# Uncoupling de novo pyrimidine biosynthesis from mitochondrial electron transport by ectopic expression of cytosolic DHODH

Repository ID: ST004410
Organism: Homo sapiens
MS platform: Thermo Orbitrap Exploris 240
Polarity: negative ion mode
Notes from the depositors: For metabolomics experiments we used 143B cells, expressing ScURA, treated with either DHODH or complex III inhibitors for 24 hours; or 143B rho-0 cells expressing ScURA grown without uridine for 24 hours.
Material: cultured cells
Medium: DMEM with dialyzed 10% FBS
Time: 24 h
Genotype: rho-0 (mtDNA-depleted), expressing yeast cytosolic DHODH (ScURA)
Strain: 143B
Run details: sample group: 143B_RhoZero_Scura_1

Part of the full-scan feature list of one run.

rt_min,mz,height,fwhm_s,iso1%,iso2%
8.04,427.124,8.0e5,7,-,-
8.04,468.129,2.1e5,10,-,-
8.04,89.043,2.1e5,14,-,-
8.04,653.233,1.8e5,8,-,-
8.04,165.019,1.6e5,6,-,-
8.05,61.000,5.5e5,10,-,-
8.05,328.128,2.0e5,12,-,-
8.07,280.036,8.6e5,10,-,-
8.07,548.191,6.5e5,8,-,-
8.07,287.101,3.7e5,7,-,-
8.07,160.062,1.6e5,8,-,-
8.08,114.020,1.1e6,10,-,-
8.08,243.099,3.9e5,11,-,-
8.08,449.106,2.6e5,8,-,-
8.08,731.256,2.1e5,7,-,-
8.08,272.054,1.8e5,7,-,-
8.08,293.176,1.6e5,23,-,-
8.10,61.000,6.0e5,7,-,-
8.10,156.030,4.1e5,11,-,-
8.10,157.123,3.0e5,28,-,-
8.10,308.081,1.2e5,7,-,-
8.11,130.051,9.4e5,9,-,-
8.13,176.045,4.7e5,8,-,-
8.13,343.090,3.0e5,8,-,-
8.13,217.083,1.8e5,15,-,-
8.15,213.150,2.4e5,16,-,-
8.15,96.009,1.8e5,17,-,-
8.16,174.088,1.9e5,6,-,-
8.18,351.093,4.8e5,8,-,-
8.19,249.019,3.4e5,10,-,-
8.19,209.013,2.0e5,15,-,-
8.19,511.124,1.8e5,14,-,-
8.19,61.006,1.6e5,11,-,-
8.21,273.038,2.9e5,6,-,-
8.21,271.228,2.0e5,10,-,-
8.21,307.075,1.4e5,6,-,-
8.22,168.028,5.1e5,9,-,-
8.22,328.058,2.6e5,19,-,-
8.22,359.193,2.4e5,13,-,-
8.22,247.094,1.7e5,6,-,-
8.22,131.035,1.7e5,18,-,-
8.24,100.986,1.5e5,9,-,-
8.25,229.083,4.8e5,8,-,-
8.25,233.078,4.6e5,10,-,-
8.25,300.049,3.0e5,11,-,-
8.25,488.161,2.5e5,10,-,-
8.25,82.030,2.0e5,13,-,-
8.25,285.271,2.0e5,22,-,-
8.27,354.993,5.4e5,9,-,-
8.27,404.104,2.2e5,9,-,-
8.27,304.061,1.6e5,8,-,-
8.29,352.996,8.3e5,9,-,-
8.29,237.124,5.7e5,28,-,-
8.29,356.992,3.1e5,7,-,-
8.29,318.059,2.9e5,7,-,-
8.29,354.072,2.6e5,8,-,-
8.29,291.083,2.6e5,7,-,-
8.29,261.073,1.6e5,7,-,-
8.29,176.993,1.3e5,7,-,-
8.30,478.090,6.1e5,8,-,-
8.30,203.067,3.5e5,11,-,-
8.30,161.046,2.8e5,18,-,-
8.30,185.155,2.2e5,14,-,-
8.32,352.106,1.1e6,7,24,-
8.32,270.932,4.9e5,5,-,-
8.32,194.906,4.6e5,5,-,-
8.32,304.044,4.2e5,6,-,-
8.32,192.988,4.1e5,9,-,-
8.32,103.999,2.0e5,15,-,-
8.32,116.929,1.8e5,10,-,-
8.33,334.126,3.5e5,10,-,-
8.33,248.984,3.2e5,8,-,-
8.33,430.993,2.4e5,14,-,-
8.33,87.045,2.1e5,8,-,-
8.33,199.000,1.9e5,30,-,-
8.33,365.001,1.9e5,6,-,-
8.35,147.030,1.3e6,5,-,-
8.35,474.146,1.6e5,7,-,-
8.36,513.122,5.3e5,9,-,-
8.36,274.104,2.7e5,8,-,-
8.36,173.082,1.2e5,7,-,-
8.38,60.981,1.6e5,19,-,-
8.39,80.965,6.9e5,35,-,-
8.39,60.987,6.5e5,10,-,-
8.39,319.044,5.2e5,6,-,-
8.39,134.047,3.5e5,24,-,-
8.39,89.043,2.3e5,10,-,-
8.39,205.960,2.3e5,12,-,-
8.41,259.022,3.8e5,10,-,-
8.41,60.968,1.9e5,14,-,-
8.41,166.994,1.4e5,5,-,-
8.42,341.004,8.1e5,8,-,-
8.42,61.001,3.9e5,8,-,-
8.42,476.074,2.2e5,13,-,-
8.42,235.121,1.9e5,9,-,-
8.42,191.020,1.8e5,16,-,-
8.44,323.029,3.7e5,10,-,-
8.44,170.997,2.0e5,13,-,-
8.46,628.056,1.3e6,12,29,-
8.46,313.044,2.8e5,9,-,-
